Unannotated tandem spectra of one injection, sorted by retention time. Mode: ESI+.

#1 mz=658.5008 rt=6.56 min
mz = 109.065, 133.084, 154.086, 177.111, 209.153, 221.136, 271.257, 315.282, 353.216, 365.133, 453.339, 459.278, 482.377, 641.481, 642.484, 643.490, 656.494, 658.509
I = 3, 8, 2, 3, 3, 3, 3, 4, 3, 3, 3, 6, 10, 24, 11, 3, 4, 100

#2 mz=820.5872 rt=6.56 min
mz = 129.053, 131.072, 133.086, 169.095, 173.162, 218.124, 221.136, 247.201, 427.139, 495.394, 560.348, 803.573, 804.567, 805.570, 817.583, 818.476, 818.600, 820.598
I = 5, 5, 10, 7, 5, 5, 9, 5, 5, 5, 5, 18, 5, 5, 11, 7, 5, 100

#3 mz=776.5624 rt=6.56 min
mz = 133.087, 134.088, 177.113, 221.135, 223.151, 227.237, 309.192, 315.291, 353.210, 442.283, 529.322, 685.512, 759.547, 760.549, 761.555, 773.559, 774.564, 776.574
I = 4, 2, 5, 2, 2, 2, 2, 3, 3, 2, 2, 2, 9, 5, 3, 6, 2, 100

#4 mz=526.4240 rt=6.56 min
mz = 111.116, 127.149, 133.084, 177.110, 181.194, 227.129, 237.223, 243.147, 245.137, 263.236, 315.288, 327.203, 328.206, 507.371, 509.404, 510.407, 524.424, 526.431
I = 10, 10, 35, 33, 10, 17, 10, 13, 14, 18, 10, 49, 15, 22, 100, 23, 10, 84

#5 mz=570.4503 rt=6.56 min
mz = 127.148, 133.086, 177.113, 199.125, 221.137, 265.165, 271.260, 309.189, 315.290, 371.224, 372.226, 472.288, 552.437, 553.430, 554.434, 555.439, 568.435, 570.458
I = 5, 16, 13, 7, 15, 7, 7, 5, 8, 17, 8, 5, 6, 66, 31, 6, 7, 100

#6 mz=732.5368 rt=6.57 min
mz = 133.085, 135.092, 177.113, 221.137, 257.248, 265.163, 301.275, 309.192, 353.215, 365.129, 503.294, 547.337, 715.517, 716.522, 717.517, 729.539, 730.547, 732.545
I = 6, 2, 7, 4, 3, 4, 3, 4, 2, 3, 2, 3, 17, 10, 3, 12, 5, 100

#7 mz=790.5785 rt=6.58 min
mz = 133.087, 168.103, 169.105, 177.114, 179.171, 221.139, 265.159, 271.260, 337.103, 403.686, 447.263, 558.354, 591.363, 719.301, 773.559, 774.561, 775.555, 790.589
I = 4, 1, 2, 2, 1, 2, 2, 2, 2, 1, 2, 1, 2, 1, 10, 6, 2, 100

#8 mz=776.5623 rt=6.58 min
mz = 117.090, 133.083, 163.074, 177.108, 221.139, 257.245, 265.163, 271.265, 309.192, 325.197, 679.275, 707.480, 757.548, 759.543, 760.548, 773.555, 774.563, 776.570
I = 8, 12, 8, 9, 10, 11, 9, 14, 6, 6, 6, 6, 6, 12, 12, 33, 9, 100

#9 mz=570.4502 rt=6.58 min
mz = 133.085, 177.111, 199.121, 221.138, 227.236, 265.163, 271.262, 315.285, 353.213, 371.226, 372.224, 509.403, 553.430, 554.434, 555.436, 568.439, 568.860, 570.456
I = 19, 13, 3, 14, 6, 4, 5, 6, 5, 17, 5, 4, 65, 17, 7, 3, 5, 100

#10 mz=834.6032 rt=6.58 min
mz = 171.108, 177.115, 188.107, 221.142, 241.192, 315.299, 327.191, 339.088, 397.242, 427.151, 427.277, 447.372, 541.274, 757.395, 817.584, 818.583, 832.599, 834.614
I = 2, 4, 2, 3, 2, 2, 2, 2, 2, 3, 2, 2, 2, 2, 8, 7, 2, 100

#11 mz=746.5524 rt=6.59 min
mz = 133.084, 177.112, 221.139, 223.149, 265.164, 271.259, 309.185, 315.287, 350.209, 365.135, 399.224, 472.308, 483.378, 547.340, 603.368, 729.536, 730.535, 746.561
I = 5, 2, 3, 2, 3, 1, 2, 4, 1, 1, 2, 1, 1, 3, 1, 14, 4, 100

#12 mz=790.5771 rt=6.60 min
mz = 133.085, 177.109, 221.139, 237.128, 271.262, 397.240, 447.276, 450.791, 461.277, 481.386, 574.785, 591.342, 693.469, 735.482, 773.561, 774.560, 775.581, 790.589
I = 2, 1, 3, 1, 2, 1, 2, 1, 1, 1, 1, 1, 1, 1, 12, 8, 1, 100

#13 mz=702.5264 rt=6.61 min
mz = 105.035, 117.092, 133.085, 163.074, 177.113, 183.210, 343.158, 353.215, 365.133, 427.151, 503.308, 605.422, 606.426, 685.509, 686.514, 687.515, 700.440, 702.536
I = 2, 2, 2, 4, 2, 2, 2, 2, 6, 2, 3, 5, 2, 16, 5, 3, 1, 100

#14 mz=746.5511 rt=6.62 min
mz = 133.085, 177.113, 183.208, 221.136, 265.163, 315.286, 337.099, 353.217, 397.245, 427.150, 429.154, 547.334, 649.448, 650.450, 729.533, 730.542, 744.531, 746.562
I = 4, 2, 1, 2, 2, 2, 2, 1, 2, 2, 1, 2, 5, 3, 16, 11, 1, 100

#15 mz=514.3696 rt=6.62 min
mz = 124.080, 133.085, 144.074, 227.130, 327.196, 414.761, 417.237, 495.389, 497.360, 505.863, 506.363, 506.867, 508.340, 508.844, 509.351, 512.315, 512.415, 514.376
I = 8, 20, 5, 5, 6, 16, 13, 20, 6, 64, 29, 14, 19, 14, 6, 7, 56, 100

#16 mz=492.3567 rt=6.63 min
mz = 121.103, 133.085, 177.111, 221.136, 301.270, 384.234, 392.746, 393.246, 395.227, 483.851, 484.350, 484.854, 485.352, 486.326, 486.829, 489.318, 489.366, 490.319
I = 8, 20, 10, 10, 10, 8, 15, 12, 10, 100, 56, 20, 7, 37, 14, 12, 9, 8

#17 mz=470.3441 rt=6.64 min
mz = 133.085, 177.113, 362.223, 362.723, 370.736, 373.214, 373.718, 435.306, 451.363, 452.364, 461.836, 462.336, 462.838, 463.334, 464.313, 464.817, 468.388, 470.350
I = 12, 9, 10, 7, 12, 10, 5, 6, 52, 9, 100, 41, 15, 6, 36, 28, 59, 64

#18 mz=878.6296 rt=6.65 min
mz = 133.085, 177.110, 229.075, 315.290, 353.221, 397.240, 417.235, 428.280, 517.312, 669.193, 685.504, 781.521, 782.530, 817.578, 861.614, 862.616, 864.627, 878.641
I = 3, 2, 1, 1, 1, 1, 1, 1, 1, 1, 1, 3, 1, 2, 5, 2, 1, 100

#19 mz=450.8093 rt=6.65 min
mz = 133.085, 177.112, 257.242, 283.174, 340.205, 348.722, 351.199, 351.701, 362.223, 431.312, 439.822, 440.323, 442.303, 442.803, 443.303, 448.336, 448.839, 450.811
I = 25, 23, 19, 19, 29, 18, 42, 20, 26, 18, 60, 54, 78, 48, 19, 41, 24, 100

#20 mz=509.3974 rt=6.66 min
mz = 117.091, 133.085, 177.113, 178.115, 183.213, 199.123, 213.222, 221.139, 222.140, 257.247, 283.174, 301.274, 327.198, 328.203, 495.389, 496.391, 507.367, 509.403
I = 7, 47, 22, 6, 5, 8, 5, 12, 6, 17, 8, 19, 67, 6, 100, 19, 7, 34

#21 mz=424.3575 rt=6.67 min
mz = 133.086, 134.088, 151.095, 177.112, 195.123, 221.137, 239.149, 240.154, 243.148, 257.246, 301.271, 318.196, 319.279, 363.308, 407.335, 408.339, 409.343, 422.356
I = 25, 3, 3, 10, 4, 5, 34, 7, 4, 9, 4, 5, 5, 3, 100, 22, 4, 4

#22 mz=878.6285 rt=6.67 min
mz = 119.049, 133.087, 134.088, 161.095, 177.112, 218.091, 353.216, 389.010, 441.269, 629.798, 781.530, 795.534, 796.551, 823.498, 861.617, 862.625, 863.613, 878.641
I = 2, 4, 2, 2, 3, 2, 2, 2, 2, 3, 4, 3, 2, 2, 8, 4, 3, 100

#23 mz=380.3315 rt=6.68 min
mz = 107.070, 113.132, 133.014, 133.086, 134.090, 151.096, 169.195, 177.112, 178.116, 195.121, 196.125, 257.248, 301.272, 319.283, 323.183, 363.310, 364.313, 365.314
I = 4, 4, 4, 21, 4, 3, 5, 9, 3, 67, 13, 13, 3, 3, 5, 100, 18, 6

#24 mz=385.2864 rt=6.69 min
mz = 100.998, 110.047, 111.051, 124.079, 133.083, 134.088, 145.017, 177.109, 181.037, 222.166, 227.124, 276.147, 285.158, 303.712, 314.283, 333.190, 342.288, 385.291
I = 3, 2, 3, 2, 8, 3, 6, 7, 3, 3, 3, 3, 3, 3, 3, 3, 3, 100

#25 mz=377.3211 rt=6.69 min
mz = 105.036, 109.063, 113.125, 121.101, 133.087, 134.088, 136.124, 151.094, 177.024, 177.111, 178.121, 195.122, 196.127, 213.230, 250.104, 257.248, 347.713, 363.309
I = 7, 7, 8, 7, 42, 11, 7, 15, 7, 18, 8, 100, 20, 7, 7, 7, 7, 49

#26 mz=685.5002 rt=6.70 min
mz = 133.085, 177.112, 183.208, 221.139, 227.125, 227.235, 265.163, 271.262, 309.190, 315.287, 398.235, 459.284, 485.288, 503.304, 504.304, 641.482, 682.439, 685.508
I = 50, 27, 8, 19, 7, 9, 19, 18, 14, 17, 7, 6, 7, 27, 13, 10, 6, 100

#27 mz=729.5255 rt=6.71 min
mz = 127.148, 133.086, 177.113, 183.212, 221.136, 265.164, 271.262, 283.170, 309.196, 315.290, 353.214, 459.281, 547.333, 548.336, 641.485, 685.516, 727.427, 729.535
I = 10, 31, 30, 9, 18, 27, 15, 10, 11, 24, 9, 10, 27, 11, 8, 8, 10, 100

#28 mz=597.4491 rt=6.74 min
mz = 117.089, 133.086, 177.112, 183.208, 221.137, 222.137, 227.237, 239.148, 271.262, 309.188, 315.287, 327.202, 371.226, 415.252, 553.425, 554.431, 595.428, 597.457
I = 12, 70, 58, 20, 31, 11, 11, 14, 30, 12, 24, 11, 16, 96, 11, 12, 11, 100

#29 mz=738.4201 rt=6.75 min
mz = 103.023, 109.101, 133.015, 147.046, 159.100, 191.073, 221.083, 235.101, 239.094, 240.097, 279.119, 281.123, 367.178, 499.263, 541.301, 542.301, 721.398, 722.412
I = 28, 14, 13, 51, 15, 30, 48, 12, 38, 18, 24, 14, 17, 16, 100, 19, 22, 15

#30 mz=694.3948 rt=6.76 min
mz = 103.020, 145.069, 146.071, 147.046, 148.048, 191.072, 221.084, 235.097, 239.094, 279.123, 323.153, 355.278, 455.228, 497.276, 498.281, 499.282, 677.369, 694.404
I = 3, 3, 4, 24, 4, 10, 8, 7, 10, 8, 4, 8, 5, 46, 16, 7, 5, 100

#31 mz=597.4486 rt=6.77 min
mz = 113.134, 117.091, 133.085, 134.091, 177.111, 183.209, 221.137, 265.164, 271.261, 299.264, 309.188, 315.291, 327.202, 353.217, 359.315, 415.252, 416.256, 597.457
I = 11, 19, 60, 24, 60, 23, 56, 24, 32, 12, 30, 17, 21, 11, 12, 100, 24, 92

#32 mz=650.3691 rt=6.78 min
mz = 103.021, 145.067, 147.047, 184.075, 189.092, 191.072, 221.083, 235.097, 239.094, 279.123, 337.105, 411.203, 453.250, 454.253, 455.250, 466.388, 615.340, 650.378
I = 7, 7, 22, 5, 9, 14, 6, 13, 6, 6, 8, 6, 62, 21, 9, 5, 5, 100

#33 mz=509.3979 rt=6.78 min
mz = 111.117, 127.147, 133.085, 177.113, 178.115, 183.210, 221.140, 227.235, 239.148, 271.259, 272.268, 283.173, 315.290, 316.292, 327.201, 328.203, 421.354, 465.374
I = 4, 8, 63, 45, 6, 19, 17, 13, 6, 15, 4, 11, 13, 5, 100, 24, 5, 5

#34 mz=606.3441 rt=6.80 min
mz = 103.021, 117.073, 145.066, 147.046, 191.072, 221.082, 235.098, 239.095, 240.097, 265.105, 279.124, 367.176, 368.176, 409.225, 410.227, 411.231, 571.310, 606.351
I = 9, 7, 11, 50, 29, 10, 17, 8, 8, 11, 14, 24, 7, 100, 34, 10, 6, 80

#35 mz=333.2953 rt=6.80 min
mz = 89.057, 105.033, 107.046, 107.067, 113.133, 127.145, 128.151, 133.084, 134.091, 141.166, 149.059, 151.096, 152.100, 162.833, 169.103, 217.144, 224.119, 278.166
I = 12, 15, 7, 7, 7, 7, 7, 19, 7, 8, 78, 100, 16, 6, 7, 7, 6, 8

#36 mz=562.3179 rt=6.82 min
mz = 103.020, 117.073, 145.067, 147.046, 189.092, 191.071, 205.121, 235.100, 236.099, 239.095, 265.107, 277.147, 321.173, 323.150, 365.197, 366.200, 367.201, 562.325
I = 13, 6, 8, 29, 12, 14, 6, 17, 7, 7, 7, 9, 5, 8, 100, 28, 9, 21

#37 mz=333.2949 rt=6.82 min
mz = 89.060, 105.031, 113.134, 132.983, 133.086, 135.004, 135.117, 141.060, 148.957, 149.059, 149.154, 150.063, 151.096, 152.098, 155.140, 295.187, 309.113, 331.221
I = 7, 11, 7, 5, 38, 8, 8, 6, 6, 86, 7, 12, 100, 17, 7, 6, 6, 7

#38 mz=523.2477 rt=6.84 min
mz = 133.084, 177.112, 183.211, 221.138, 227.126, 239.148, 261.215, 271.263, 283.175, 309.188, 315.289, 322.172, 327.201, 328.203, 509.404, 510.405, 521.213, 523.254
I = 17, 13, 8, 11, 4, 4, 3, 4, 6, 3, 7, 4, 70, 6, 100, 15, 29, 39

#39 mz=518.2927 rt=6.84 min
mz = 101.043, 105.033, 145.067, 147.049, 177.090, 178.092, 188.101, 189.096, 233.120, 245.133, 277.147, 321.171, 322.173, 377.199, 417.245, 483.261, 515.375, 518.293
I = 16, 36, 20, 17, 69, 16, 11, 12, 26, 14, 14, 100, 21, 13, 17, 18, 14, 18

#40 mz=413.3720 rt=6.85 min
mz = 109.101, 111.117, 119.085, 131.085, 139.144, 157.101, 159.115, 160.114, 165.165, 187.142, 231.171, 241.195, 255.208, 395.366, 396.367, 397.366, 411.354, 413.376
I = 12, 9, 11, 9, 10, 11, 7, 10, 7, 7, 9, 10, 10, 63, 27, 8, 10, 100

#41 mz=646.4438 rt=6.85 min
mz = 120.080, 126.090, 138.090, 139.094, 184.074, 337.109, 365.133, 439.336, 448.375, 466.389, 467.385, 468.395, 484.399, 485.402, 628.439, 629.441, 630.446, 643.494
I = 11, 9, 34, 10, 9, 11, 11, 10, 11, 100, 30, 8, 35, 17, 19, 13, 9, 8

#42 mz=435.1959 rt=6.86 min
mz = 105.071, 109.101, 133.086, 135.093, 177.112, 183.211, 195.124, 221.138, 239.147, 259.148, 315.286, 377.317, 396.369, 414.373, 415.374, 418.304, 421.351, 435.201
I = 3, 6, 20, 3, 15, 11, 10, 7, 100, 3, 4, 7, 4, 3, 6, 3, 86, 18

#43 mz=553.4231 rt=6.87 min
mz = 133.085, 134.088, 177.112, 183.212, 221.138, 222.141, 227.235, 239.146, 265.163, 271.264, 272.271, 283.173, 315.287, 327.199, 371.227, 372.228, 421.353, 553.428
I = 73, 10, 55, 34, 21, 17, 14, 18, 17, 29, 13, 15, 39, 20, 100, 18, 10, 64

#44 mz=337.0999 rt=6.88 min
mz = 94.074, 111.117, 133.083, 135.978, 151.103, 189.051, 208.214, 217.071, 219.211, 222.183, 226.224, 227.141, 266.224, 267.052, 300.264, 301.205, 335.181, 337.103
I = 5, 4, 4, 5, 4, 5, 5, 5, 5, 5, 4, 4, 4, 5, 4, 4, 5, 100

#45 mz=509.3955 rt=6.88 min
mz = 133.086, 134.090, 141.160, 151.093, 177.112, 183.211, 195.123, 221.136, 227.235, 239.148, 265.161, 271.262, 272.261, 283.173, 315.289, 316.291, 327.199, 328.203
I = 67, 6, 6, 6, 37, 19, 7, 25, 7, 8, 6, 13, 6, 12, 7, 7, 100, 13

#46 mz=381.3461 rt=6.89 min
mz = 107.087, 117.069, 119.085, 131.085, 133.101, 145.014, 145.100, 147.117, 157.102, 159.117, 161.132, 173.132, 191.178, 199.154, 201.162, 261.254, 275.275, 381.350
I = 4, 8, 4, 12, 8, 4, 24, 7, 6, 11, 10, 7, 4, 6, 5, 12, 5, 100

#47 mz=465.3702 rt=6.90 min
mz = 123.049, 133.085, 134.090, 135.112, 177.111, 183.211, 195.121, 221.134, 227.236, 239.147, 240.153, 265.159, 271.264, 283.175, 284.176, 315.288, 377.324, 463.305
I = 5, 71, 9, 5, 34, 20, 15, 5, 11, 10, 6, 9, 19, 100, 14, 12, 5, 6

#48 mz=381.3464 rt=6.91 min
mz = 95.089, 105.070, 111.116, 129.071, 131.085, 133.101, 135.113, 145.100, 147.116, 157.101, 159.114, 173.130, 195.121, 199.146, 201.164, 207.211, 315.308, 381.350
I = 15, 7, 7, 7, 8, 8, 7, 14, 14, 6, 8, 6, 7, 6, 6, 8, 8, 100

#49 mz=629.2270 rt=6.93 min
mz = 105.032, 147.979, 149.025, 163.075, 295.188, 325.195, 333.158, 337.101, 355.281, 387.220, 426.332, 427.358, 428.356, 445.369, 446.374, 468.399, 593.897, 629.236
I = 9, 2, 2, 4, 4, 3, 4, 5, 3, 3, 4, 5, 4, 3, 3, 4, 3, 100

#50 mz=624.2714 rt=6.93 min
mz = 105.033, 106.037, 119.087, 163.074, 164.080, 221.116, 222.120, 337.102, 357.277, 369.131, 373.264, 381.344, 427.176, 427.357, 445.366, 620.431, 621.449, 622.055
I = 25, 5, 5, 100, 8, 9, 4, 21, 4, 18, 5, 7, 10, 22, 10, 5, 12, 4

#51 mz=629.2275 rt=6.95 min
mz = 105.031, 106.037, 162.144, 163.074, 164.078, 261.110, 325.201, 337.103, 338.105, 409.121, 409.342, 428.361, 445.361, 446.368, 507.192, 524.332, 627.428, 629.235
I = 3, 2, 1, 4, 5, 8, 1, 2, 2, 1, 2, 1, 2, 1, 1, 1, 1, 100

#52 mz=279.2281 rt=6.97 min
mz = 104.944, 107.085, 121.026, 121.101, 123.113, 137.132, 138.136, 149.023, 150.026, 191.131, 192.175, 195.914, 207.169, 233.225, 237.183, 245.226, 262.230, 263.151
I = 8, 6, 24, 7, 10, 6, 7, 100, 10, 8, 6, 6, 6, 6, 8, 7, 7, 8

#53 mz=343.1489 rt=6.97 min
mz = 92.054, 105.033, 147.071, 163.075, 164.079, 172.011, 172.115, 176.160, 186.035, 189.152, 221.188, 229.147, 286.094, 291.265, 302.139, 325.194, 325.290, 341.281
I = 4, 63, 4, 100, 18, 4, 4, 4, 4, 4, 4, 4, 5, 5, 6, 4, 4, 5

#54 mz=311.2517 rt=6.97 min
mz = 123.117, 125.127, 153.126, 165.162, 183.174, 191.181, 213.192, 229.215, 251.086, 275.229, 275.271, 284.207, 293.247, 294.249, 299.180, 303.181, 309.161, 311.255
I = 11, 7, 8, 8, 8, 14, 9, 25, 8, 7, 15, 8, 16, 12, 9, 11, 9, 100

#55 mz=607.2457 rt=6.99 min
mz = 105.033, 106.037, 121.105, 144.089, 163.075, 164.079, 221.119, 239.125, 261.112, 261.187, 265.145, 337.104, 369.133, 427.175, 447.391, 593.407, 605.265, 605.384
I = 34, 5, 3, 3, 100, 20, 9, 4, 4, 3, 3, 3, 3, 10, 4, 3, 4, 5

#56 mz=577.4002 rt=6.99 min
mz = 105.074, 123.115, 145.050, 238.170, 245.129, 267.163, 285.171, 303.182, 365.136, 397.345, 398.349, 415.363, 416.358, 495.368, 496.369, 513.372, 575.411, 577.407
I = 8, 6, 6, 6, 7, 7, 10, 9, 11, 72, 19, 14, 7, 18, 7, 7, 100, 28

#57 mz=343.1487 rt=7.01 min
mz = 105.033, 106.035, 123.118, 163.075, 164.078, 169.105, 201.154, 226.034, 227.156, 248.829, 289.182, 301.141, 307.267, 313.093, 326.255, 327.251, 333.198, 334.188
I = 66, 9, 6, 100, 23, 5, 9, 5, 5, 4, 5, 15, 10, 5, 4, 5, 4, 5

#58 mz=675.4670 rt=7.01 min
mz = 102.069, 133.086, 163.076, 177.111, 204.149, 285.270, 333.158, 337.104, 360.173, 365.135, 366.137, 387.241, 469.381, 657.468, 670.896, 673.380, 673.455, 675.472
I = 7, 12, 18, 6, 7, 5, 6, 56, 5, 100, 14, 7, 5, 9, 5, 7, 11, 45

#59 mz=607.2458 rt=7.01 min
mz = 105.033, 106.035, 163.075, 164.078, 165.080, 207.068, 221.115, 222.120, 267.152, 365.137, 366.143, 427.168, 427.351, 445.371, 446.369, 573.421, 592.435, 605.399
I = 27, 4, 100, 9, 2, 4, 14, 3, 4, 3, 5, 6, 3, 6, 4, 2, 3, 3

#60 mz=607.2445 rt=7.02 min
mz = 105.034, 106.038, 163.075, 164.078, 221.118, 222.121, 249.164, 395.381, 427.173, 445.368, 509.399, 526.429, 531.387
I = 33, 2, 100, 11, 11, 3, 2, 2, 3, 7, 3, 2, 3

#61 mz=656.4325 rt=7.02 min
mz = 133.086, 137.133, 171.102, 177.110, 227.126, 259.170, 311.250, 337.100, 355.284, 365.133, 373.222, 469.323, 523.307, 645.449, 653.461, 653.962, 654.462, 656.442
I = 29, 13, 11, 19, 11, 10, 11, 10, 10, 44, 9, 11, 9, 13, 76, 100, 41, 85

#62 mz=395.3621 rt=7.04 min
mz = 105.070, 133.099, 145.100, 147.116, 157.100, 159.117, 173.132, 187.149, 195.122, 199.147, 213.164, 241.194, 255.210, 275.272, 289.287, 377.324, 378.327, 395.367
I = 3, 6, 11, 5, 3, 7, 4, 3, 26, 4, 3, 4, 5, 4, 5, 25, 7, 100

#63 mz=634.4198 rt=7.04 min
mz = 133.085, 261.103, 262.113, 265.156, 337.102, 338.109, 355.282, 411.138, 439.032, 509.205, 622.927, 623.431, 623.941, 631.242, 631.448, 631.950, 632.238, 632.452
I = 25, 9, 15, 11, 28, 21, 12, 9, 9, 9, 19, 10, 10, 40, 100, 61, 12, 54

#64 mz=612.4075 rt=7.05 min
mz = 133.086, 145.102, 177.111, 221.136, 317.173, 333.188, 337.107, 395.366, 396.373, 447.375, 531.390, 600.923, 601.425, 603.402, 609.435, 609.939, 610.439, 612.416
I = 16, 8, 12, 9, 7, 7, 6, 52, 21, 6, 19, 8, 18, 16, 71, 71, 39, 100

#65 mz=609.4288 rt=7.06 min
mz = 111.116, 159.116, 163.075, 164.077, 177.111, 221.118, 267.161, 268.154, 369.132, 383.387, 393.359, 395.366, 396.370, 429.370, 600.919, 601.423, 607.436, 609.437
I = 6, 6, 35, 12, 7, 20, 8, 6, 11, 6, 6, 53, 10, 10, 11, 14, 9, 100

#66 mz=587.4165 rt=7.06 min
mz = 102.067, 117.090, 124.080, 133.086, 256.275, 289.160, 301.175, 311.255, 333.188, 377.223, 567.354, 578.908, 579.411, 579.910, 581.387, 581.890, 585.376, 587.424
I = 3, 3, 5, 16, 2, 2, 2, 5, 3, 2, 2, 15, 14, 2, 5, 6, 2, 100

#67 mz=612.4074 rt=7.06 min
mz = 153.020, 177.111, 253.190, 315.313, 325.199, 337.103, 395.367, 396.372, 397.385, 411.359, 412.358, 437.334, 600.920, 601.929, 609.436, 609.936, 610.439, 612.416
I = 9, 12, 9, 11, 13, 35, 82, 37, 13, 16, 9, 10, 10, 14, 42, 39, 29, 100

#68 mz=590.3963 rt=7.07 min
mz = 102.067, 124.080, 133.084, 134.090, 144.074, 177.112, 311.257, 312.271, 333.183, 337.100, 578.911, 579.412, 579.911, 581.387, 587.421, 587.923, 588.426, 590.402
I = 7, 5, 8, 6, 6, 7, 6, 5, 5, 7, 18, 12, 6, 18, 100, 62, 39, 70

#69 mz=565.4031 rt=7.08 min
mz = 115.075, 124.082, 133.086, 177.109, 221.138, 261.110, 365.134, 450.271, 458.782, 556.895, 556.962, 557.397, 557.897, 559.370, 559.867, 560.868, 563.390, 565.410
I = 3, 6, 11, 3, 7, 3, 3, 3, 3, 28, 2, 16, 6, 8, 3, 3, 3, 100

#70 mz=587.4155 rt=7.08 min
mz = 102.062, 126.134, 133.085, 227.131, 289.155, 311.254, 411.363, 429.285, 556.902, 578.908, 579.412, 579.911, 581.378, 585.213, 585.331, 585.376, 585.492, 587.423
I = 4, 4, 12, 5, 4, 7, 5, 5, 5, 8, 7, 9, 10, 5, 5, 8, 5, 100

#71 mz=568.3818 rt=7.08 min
mz = 111.074, 133.086, 134.085, 144.081, 177.112, 221.141, 421.247, 459.293, 556.898, 557.398, 557.903, 558.394, 559.371, 559.875, 565.411, 565.912, 566.413, 568.389
I = 3, 12, 3, 4, 5, 4, 4, 3, 18, 22, 5, 4, 14, 9, 73, 100, 36, 94

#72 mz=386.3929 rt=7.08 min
mz = 96.092, 97.096, 111.114, 123.112, 133.098, 141.091, 207.060, 243.120, 249.117, 294.051, 341.138, 350.375, 351.380, 354.227, 368.387, 369.392, 370.395, 386.398
I = 4, 6, 4, 4, 5, 4, 4, 4, 5, 4, 4, 5, 8, 4, 89, 29, 6, 100

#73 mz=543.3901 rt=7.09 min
mz = 102.068, 124.080, 133.085, 177.111, 254.142, 333.188, 349.776, 377.210, 421.232, 526.373, 534.883, 535.383, 535.887, 537.361, 537.864, 538.361, 541.395, 543.397
I = 3, 2, 7, 5, 2, 2, 2, 3, 2, 3, 31, 15, 8, 10, 8, 2, 2, 100

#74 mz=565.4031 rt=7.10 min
mz = 102.067, 122.090, 133.083, 177.112, 285.123, 285.275, 333.189, 346.709, 365.122, 535.880, 543.904, 556.896, 557.398, 557.893, 559.376, 559.881, 563.362, 565.410
I = 5, 4, 17, 5, 4, 4, 6, 4, 5, 5, 4, 25, 25, 8, 11, 8, 6, 100

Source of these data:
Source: Homo sapiens
Mass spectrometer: maXis
Preparation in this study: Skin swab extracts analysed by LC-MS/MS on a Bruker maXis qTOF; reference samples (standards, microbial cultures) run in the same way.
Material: skin swab
Title: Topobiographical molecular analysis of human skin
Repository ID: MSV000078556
